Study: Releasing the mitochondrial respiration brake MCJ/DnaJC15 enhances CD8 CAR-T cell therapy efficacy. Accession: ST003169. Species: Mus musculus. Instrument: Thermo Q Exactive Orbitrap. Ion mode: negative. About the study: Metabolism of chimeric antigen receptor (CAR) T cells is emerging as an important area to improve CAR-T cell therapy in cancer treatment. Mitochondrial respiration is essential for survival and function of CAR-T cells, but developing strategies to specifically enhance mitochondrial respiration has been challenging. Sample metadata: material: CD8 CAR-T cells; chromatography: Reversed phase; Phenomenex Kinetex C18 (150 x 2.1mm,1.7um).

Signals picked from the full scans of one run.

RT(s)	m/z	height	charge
109	285.134	3.8e5	-
109	282.146	1.9e5	-
109	195.066	1.8e5	-
109	526.279	1.6e5	-
109	411.188	1.6e5	-
109	262.096	1.6e5	-
109	399.202	1.6e5	-
109	441.198	1.6e5	-
109	261.098	1.5e5	-
109	268.983	1.5e5	-
109	179.071	1.5e5	-
109	235.137	1.4e5	-
109	230.148	1.3e5	-
109	363.061	1.2e5	-
109	369.192	8.7e4	-
109	380.051	7.9e4	-
109	288.153	7.9e4	-
109	316.185	7.3e4	-
109	99.082	7.3e4	-
109	473.203	7.3e4	-
109	167.108	5.3e5	-
109	596.248	2.9e5	-
109	183.066	2.6e5	-
109	279.128	2.2e5	-
109	329.124	1.8e5	-
109	160.936	1.5e5	-
109	612.243	1.4e5	-
109	353.032	1.3e5	-
109	503.250	1.2e5	-
109	413.218	1.2e5	-
109	385.223	1.1e5	-
109	247.082	1.1e5	-
109	225.150	1.1e5	-
109	885.550	1.0e5	-
109	413.182	9.1e4	-
109	301.072	7.0e4	-
109	293.179	6.8e4	-
109	309.134	5.9e4	-
110	313.166	5.8e5	1
110	165.056	4.6e5	-
